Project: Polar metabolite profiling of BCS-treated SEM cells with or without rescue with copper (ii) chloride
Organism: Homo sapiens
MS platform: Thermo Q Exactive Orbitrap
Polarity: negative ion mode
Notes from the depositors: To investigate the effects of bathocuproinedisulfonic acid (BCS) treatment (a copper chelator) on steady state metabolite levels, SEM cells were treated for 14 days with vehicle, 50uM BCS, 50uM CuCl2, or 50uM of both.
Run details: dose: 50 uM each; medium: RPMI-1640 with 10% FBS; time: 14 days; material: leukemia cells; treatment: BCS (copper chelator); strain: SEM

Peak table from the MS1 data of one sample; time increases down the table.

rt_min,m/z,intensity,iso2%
18.60,600.816,1.3e5,-
18.60,661.450,1.3e5,-
18.60,262.907,1.1e5,-
18.63,877.713,1.2e6,-
18.63,368.885,1.2e6,-
18.63,313.917,8.6e5,-
18.63,758.759,8.5e5,-
18.63,838.063,8.3e5,-
18.63,134.973,7.8e5,-
18.63,739.261,5.9e5,-
18.63,825.231,5.0e5,-
18.63,356.904,3.8e5,-
18.63,306.922,3.7e5,-
18.63,188.931,2.9e5,-
18.63,878.215,2.2e5,-
18.63,100.219,1.5e5,-
18.63,246.930,1.3e5,-
18.63,369.386,1.2e5,-
18.63,684.113,1.2e5,-
18.65,80.012,1.3e6,-
18.65,860.053,6.9e5,-
18.65,873.384,5.4e5,-
18.65,185.971,3.8e5,-
18.65,182.005,3.3e5,-
18.65,386.881,2.7e5,-
18.65,244.963,2.6e5,-
18.65,228.835,2.3e5,-
18.65,240.950,2.0e5,-
18.65,527.330,2.0e5,-
18.65,364.874,1.8e5,-
18.65,323.906,1.7e5,-
18.65,123.004,1.6e5,-
18.65,417.902,1.2e5,-
18.65,408.856,1.1e5,-
18.65,227.260,1.1e5,-
18.65,648.121,9.7e4,-
18.67,162.966,6.9e5,-
18.67,162.903,3.8e5,-
18.67,966.017,2.6e5,-
18.67,383.889,2.3e5,-
